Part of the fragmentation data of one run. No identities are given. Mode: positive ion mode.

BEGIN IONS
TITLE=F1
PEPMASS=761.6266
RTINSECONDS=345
703.5715 100
184.0726 25
761.6234 19
685.5615 1
END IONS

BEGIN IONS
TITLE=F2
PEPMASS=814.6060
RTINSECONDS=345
756.5503 100
814.6028 24
184.0727 13
629.5408 1
END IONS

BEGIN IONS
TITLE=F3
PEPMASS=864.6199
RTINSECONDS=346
806.5670 100
864.6199 31
184.0728 10
846.6193 6
522.5134 2
804.5135 2
604.5385 2
521.5091 2
587.5421 2
679.5592 1
END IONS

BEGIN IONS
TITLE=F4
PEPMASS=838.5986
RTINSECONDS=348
653.5447 100
707.5416 53
780.5535 39
697.5217 23
184.0730 14
578.5230 13
706.5335 10
652.5391 7
651.5353 5
561.5209 2
821.5452 1
639.5327 1
END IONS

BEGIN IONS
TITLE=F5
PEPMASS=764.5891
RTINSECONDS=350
706.5356 100
623.5023 21
184.0727 15
579.5244 7
578.5208 1
END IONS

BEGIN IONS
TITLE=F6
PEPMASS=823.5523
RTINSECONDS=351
706.5344 100
806.5330 52
607.5065 45
184.0726 23
566.2853 18
708.5425 16
324.2885 10
102.0555 10
707.5381 8
496.3305 7
385.2738 7
638.5486 6
640.5228 5
279.2676 3
END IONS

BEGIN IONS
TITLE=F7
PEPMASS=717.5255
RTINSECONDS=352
699.5588 100
706.5354 50
537.5070 32
519.4965 26
184.0732 20
264.2691 12
265.2724 9
669.4445 8
536.4985 6
518.4927 5
507.4994 4
545.4553 4
555.5170 3
521.5062 3
END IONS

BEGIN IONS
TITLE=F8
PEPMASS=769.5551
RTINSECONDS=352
769.5579 100
580.5240 51
578.5201 17
579.5248 15
184.0728 11
752.5393 9
628.5311 4
553.5132 2
577.5297 2
185.0772 2
711.5457 2
313.2729 1
577.5033 1
END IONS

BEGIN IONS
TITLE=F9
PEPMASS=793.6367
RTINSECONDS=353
706.5352 100
184.0728 13
577.5122 6
793.6426 6
740.5289 3
735.5497 2
776.5331 2
776.5589 2
340.2948 2
576.5036 2
339.2899 1
758.5361 1
735.5763 1
652.5400 1
END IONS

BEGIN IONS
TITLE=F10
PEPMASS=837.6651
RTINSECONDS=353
652.5368 100
651.5337 11
706.5379 3
341.3042 1
END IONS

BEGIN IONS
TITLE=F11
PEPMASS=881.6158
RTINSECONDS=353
604.5372 100
864.5653 20
603.5344 16
651.5336 3
184.0735 2
END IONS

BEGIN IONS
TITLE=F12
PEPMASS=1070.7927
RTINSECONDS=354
1070.7769 100
733.5532 95
732.5459 83
498.3474 58
728.5289 24
733.5165 12
184.0765 9
END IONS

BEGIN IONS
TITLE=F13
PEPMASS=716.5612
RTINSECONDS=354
716.5588 100
698.5556 58
536.5030 23
184.0734 19
518.4936 18
264.2699 12
575.4952 6
506.4940 4
554.5104 3
520.5110 2
252.2698 2
282.2826 1
272.2591 1
574.4930 1
END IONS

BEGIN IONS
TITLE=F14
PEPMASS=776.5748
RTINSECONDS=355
776.5770 100
184.0735 16
759.5341 12
560.5093 10
102.0554 2
519.2874 2
577.5183 1
518.2867 1
559.5103 1
493.2722 1
324.2935 1
718.5383 1
495.2902 1
492.2714 1
END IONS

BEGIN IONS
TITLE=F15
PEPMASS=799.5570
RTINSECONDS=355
782.5308 100
583.5077 91
799.5618 69
542.2850 46
102.0563 20
324.2895 19
361.2747 13
496.3008 6
279.2681 5
184.0741 2
269.2267 2
441.2443 1
565.4943 1
287.2310 1
END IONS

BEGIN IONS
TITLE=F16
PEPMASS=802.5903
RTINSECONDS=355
802.5929 100
586.5223 20
184.0727 13
785.5499 10
585.5267 3
744.5438 2
603.5380 1
784.5515 1
619.5192 1
545.2820 1
102.0567 1
729.5814 1
END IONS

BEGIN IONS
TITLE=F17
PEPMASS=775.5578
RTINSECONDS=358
758.5317 100
775.5630 88
559.5066 78
603.5368 43
518.2838 22
492.2745 18
102.0562 17
324.2916 9
337.2755 6
494.2928 5
496.3026 4
522.3157 4
350.3073 4
279.2659 3
END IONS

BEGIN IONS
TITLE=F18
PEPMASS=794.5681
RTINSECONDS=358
794.5682 100
578.5202 29
184.0730 13
605.5383 13
777.5454 7
577.5189 3
736.5676 3
604.5391 3
603.5289 1
735.5664 1
776.5573 1
707.5415 1
END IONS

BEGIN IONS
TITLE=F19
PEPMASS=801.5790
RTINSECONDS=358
585.5226 100
784.5465 49
801.5696 46
518.2866 4
102.0558 2
350.3014 2
616.5358 2
184.0725 2
602.5216 1
337.2686 1
743.5783 1
END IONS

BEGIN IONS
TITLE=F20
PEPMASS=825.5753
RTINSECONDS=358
609.5233 100
808.5460 92
825.5729 66
542.2869 27
102.0566 22
568.3016 20
350.3052 12
324.2899 9
361.2744 8
387.2888 7
522.3175 4
496.3040 3
279.2687 2
305.2841 2
END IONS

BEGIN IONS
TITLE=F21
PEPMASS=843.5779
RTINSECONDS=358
627.5342 100
843.5825 25
826.5541 17
785.5756 2
756.5432 2
654.5526 1
END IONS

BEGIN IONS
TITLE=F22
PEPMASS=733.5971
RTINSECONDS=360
184.0730 100
185.0755 47
731.2088 14
125.0007 9
86.0989 4
550.4894 2
184.9625 2
497.3421 2
495.3286 2
END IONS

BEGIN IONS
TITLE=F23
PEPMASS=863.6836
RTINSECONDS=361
732.5521 100
863.6790 94
678.5527 22
184.0730 14
603.5333 10
677.5533 2
577.5156 2
734.5569 1
END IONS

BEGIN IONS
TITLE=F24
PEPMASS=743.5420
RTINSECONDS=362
732.5530 100
184.0735 27
695.4619 16
571.4699 11
602.5125 5
725.5712 5
549.4871 4
684.4687 4
733.5604 4
560.4724 3
146.9825 2
185.0781 2
734.5500 1
563.5296 1
END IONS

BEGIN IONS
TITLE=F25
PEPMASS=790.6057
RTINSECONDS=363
732.5518 100
184.0735 14
649.5186 11
605.5419 10
604.5377 2
603.5350 1
END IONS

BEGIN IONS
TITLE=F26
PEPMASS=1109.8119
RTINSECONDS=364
1109.8180 100
732.5534 53
754.5369 52
733.5598 29
755.5379 25
720.5560 8
184.0744 6
721.5540 3
695.4661 3
695.4508 3
696.4830 2
571.4821 2
759.5624 2
739.5798 1
END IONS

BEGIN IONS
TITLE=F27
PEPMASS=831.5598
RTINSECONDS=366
615.5312 100
758.5678 56
732.5435 30
814.5508 24
772.4905 19
648.4955 11
771.4917 10
184.0760 8
733.5406 6
184.0665 5
601.5309 3
712.4371 3
813.5098 3
744.5487 2
END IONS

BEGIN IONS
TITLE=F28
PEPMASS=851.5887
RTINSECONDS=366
652.5349 100
834.5573 45
635.5347 43
651.5331 12
102.0557 9
666.5488 8
568.3007 7
542.2816 5
594.3186 4
734.5577 4
720.5453 3
387.2874 3
350.3057 3
184.0713 2
END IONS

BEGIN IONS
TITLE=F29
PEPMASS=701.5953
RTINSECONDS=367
683.5635 100
521.5123 40
264.2688 20
265.2719 18
503.5020 12
520.5065 8
539.5193 7
502.4971 2
282.2781 2
283.2833 2
505.5168 2
491.5010 2
252.2681 2
538.5229 1
END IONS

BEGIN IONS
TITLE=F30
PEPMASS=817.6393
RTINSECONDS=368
759.5712 100
184.0732 12
758.5665 8
632.5584 7
630.5530 2
631.5615 2
185.0766 2
END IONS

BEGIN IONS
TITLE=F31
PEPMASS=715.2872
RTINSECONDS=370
574.4903 100
184.0714 30
573.4882 16
185.0734 5
573.4752 5
END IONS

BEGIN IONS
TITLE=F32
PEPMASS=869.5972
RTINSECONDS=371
653.5493 100
869.6022 22
852.5723 18
782.5697 14
811.5936 9
810.5949 2
184.0733 2
END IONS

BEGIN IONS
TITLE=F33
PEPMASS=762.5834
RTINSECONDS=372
762.5857 100
577.5176 20
184.0731 10
186.0777 2
185.0762 2
187.0804 1
758.5572 1
END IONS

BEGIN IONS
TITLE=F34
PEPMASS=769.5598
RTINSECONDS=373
184.0726 100
758.5678 95
628.5275 75
710.4852 24
754.5306 19
626.5156 15
586.4895 14
185.0770 13
627.5213 11
732.5494 11
597.4879 9
721.4909 6
721.4633 5
759.5671 5
END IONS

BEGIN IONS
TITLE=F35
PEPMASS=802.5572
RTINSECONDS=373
603.5328 100
802.5654 71
617.5494 17
785.5530 3
586.5255 3
184.0719 3
758.5679 2
102.0543 1
744.5625 1
END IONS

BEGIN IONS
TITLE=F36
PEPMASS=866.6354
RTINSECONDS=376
808.5844 100
681.5706 16
184.0737 9
606.5519 9
589.5554 4
680.5674 2
849.5779 2
605.5490 2
679.5640 2
END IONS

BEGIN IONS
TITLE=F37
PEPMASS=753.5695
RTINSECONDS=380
537.5236 100
736.5486 47
581.5388 34
753.5728 15
580.5396 5
579.5314 5
102.0560 1
END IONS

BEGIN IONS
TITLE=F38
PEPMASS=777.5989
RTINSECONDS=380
561.5233 100
760.5476 81
520.3022 34
494.2865 20
102.0562 20
719.5777 10
324.2897 10
339.2899 9
350.3065 6
279.2675 5
313.2738 5
496.3021 4
522.3197 3
592.5387 2
END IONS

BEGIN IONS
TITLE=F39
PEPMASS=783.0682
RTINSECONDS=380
184.0731 100
758.5620 29
780.5417 23
759.5619 23
783.0720 12
222.0147 9
185.0741 9
759.5899 8
780.5665 7
722.4933 7
781.5276 6
781.5556 6
765.5812 5
721.4741 4
END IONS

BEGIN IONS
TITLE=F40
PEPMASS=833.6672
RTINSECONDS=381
617.5491 100
746.5644 78
816.5734 40
184.0726 31
603.5244 21
833.6780 12
718.5632 10
775.5999 9
774.5054 8
716.5571 6
774.5817 4
615.5531 4
606.5717 4
773.5059 3
END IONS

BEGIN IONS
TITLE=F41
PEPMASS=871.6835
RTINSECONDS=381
784.5841 100
655.5606 24
594.5524 10
854.5836 7
184.0732 7
593.5484 2
654.5471 1
END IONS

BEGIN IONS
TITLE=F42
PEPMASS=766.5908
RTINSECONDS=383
625.5155 100
339.2892 15
184.0725 14
581.5402 3
330.2789 2
203.1786 2
764.0878 2
623.5121 2
265.2512 1
480.3089 1
END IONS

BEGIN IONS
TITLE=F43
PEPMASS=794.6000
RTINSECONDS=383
794.5918 100
653.5404 13
184.0727 11
605.5498 6
609.5648 2
185.0755 2
652.5374 1
736.5722 1
607.5595 1
651.5362 1
611.4941 1
608.5576 1
735.4935 1
186.0772 1
END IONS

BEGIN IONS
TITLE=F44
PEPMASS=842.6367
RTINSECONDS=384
784.5825 100
657.5709 70
656.5680 13
184.0731 10
655.5630 9
701.5482 3
END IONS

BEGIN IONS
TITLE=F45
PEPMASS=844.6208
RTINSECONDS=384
786.5880 100
844.6254 96
659.5746 12
184.0716 12
785.5849 11
657.5660 6
658.5745 3
703.5535 2
185.0755 2
655.5669 2
656.5604 2
703.5694 1
628.5327 1
345.1213 1
END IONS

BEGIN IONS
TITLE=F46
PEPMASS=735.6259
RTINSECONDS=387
184.0721 100
185.0746 46
733.2162 14
125.0000 9
497.3424 5
184.9619 4
86.0980 4
496.3382 3
479.3317 3
552.5048 3
478.3268 2
END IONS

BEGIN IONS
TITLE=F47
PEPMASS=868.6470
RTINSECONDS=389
810.6004 100
683.5892 21
184.0728 10
682.5875 3
681.5783 2
737.5789 1
END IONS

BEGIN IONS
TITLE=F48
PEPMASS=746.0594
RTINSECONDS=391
184.0733 100
735.5692 19
734.5647 19
185.0764 15
604.5290 8
727.5818 7
746.0644 7
697.4743 5
547.5272 5
603.5123 3
698.4654 3
125.0014 3
735.6089 3
603.5338 3
END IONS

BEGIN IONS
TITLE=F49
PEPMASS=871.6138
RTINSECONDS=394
655.5657 100
854.5898 15
871.6177 13
END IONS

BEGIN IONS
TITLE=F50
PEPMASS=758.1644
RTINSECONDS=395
184.0724 100
185.0818 5
125.0018 3
END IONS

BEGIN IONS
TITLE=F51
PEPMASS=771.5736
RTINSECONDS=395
760.5842 100
184.0730 30
723.4892 14
630.5441 12
599.5001 9
761.5896 3
577.5216 3
762.5927 3
763.5932 3
628.5378 3
185.0747 3
629.5385 2
504.3457 2
146.9811 1
END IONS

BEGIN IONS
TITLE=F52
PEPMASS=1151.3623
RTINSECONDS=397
782.5657 100
760.5818 92
1151.3629 40
723.4882 8
184.0726 7
748.5934 3
599.4981 3
761.6052 1
761.5789 1
783.5712 1
END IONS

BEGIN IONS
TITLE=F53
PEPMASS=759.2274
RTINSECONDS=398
184.0727 100
605.5518 14
185.0752 13
756.5506 9
757.5458 6
759.2255 4
735.5792 4
735.5605 3
755.6022 3
618.5264 3
125.0023 2
734.5683 2
504.3563 2
END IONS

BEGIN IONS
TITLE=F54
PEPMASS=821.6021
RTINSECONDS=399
605.5488 100
804.5733 17
184.0730 10
763.5927 3
185.0757 2
632.5684 1
END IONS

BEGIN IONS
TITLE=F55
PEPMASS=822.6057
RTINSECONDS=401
606.5504 100
184.0732 43
805.5839 20
605.5480 16
185.0764 7
786.5967 6
808.5845 6
186.0788 3
764.5972 3
627.5313 3
735.5750 2
633.5687 2
END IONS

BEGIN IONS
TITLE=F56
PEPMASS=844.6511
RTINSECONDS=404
786.6003 100
184.0733 12
659.5893 7
703.5661 2
658.5822 1
END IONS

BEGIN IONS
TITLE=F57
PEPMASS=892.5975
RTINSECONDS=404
892.5974 100
707.5970 94
834.6027 15
761.5920 6
810.5910 4
184.0699 3
832.5250 2
786.5861 2
875.6179 1
775.6041 1
615.5602 1
365.3046 1
400.2778 1
526.3358 1
END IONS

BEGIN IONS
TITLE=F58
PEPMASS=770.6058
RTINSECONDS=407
770.6002 100
184.0728 21
629.5408 15
628.5383 2
627.5323 1
END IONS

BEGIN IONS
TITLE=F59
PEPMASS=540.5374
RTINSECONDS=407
522.5153 100
265.2722 43
264.2685 25
266.2754 24
504.5020 12
283.2816 6
253.2711 4
284.2861 4
520.5091 4
492.5042 3
282.2800 3
252.2689 3
254.2754 2
END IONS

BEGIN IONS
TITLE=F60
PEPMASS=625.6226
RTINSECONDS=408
625.6259 100
88.1144 37
520.5107 25
608.3947 20
538.5213 14
264.2705 9
552.3239 5
502.4878 3
496.2749 3
490.5088 2
495.2700 1
440.2004 1
608.4272 1
608.5642 1
END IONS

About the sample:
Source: Homo sapiens
Material: cultured cells
Genotype: ACADM knockdown (shACADM4)
Strain: GSC 8-11
Title: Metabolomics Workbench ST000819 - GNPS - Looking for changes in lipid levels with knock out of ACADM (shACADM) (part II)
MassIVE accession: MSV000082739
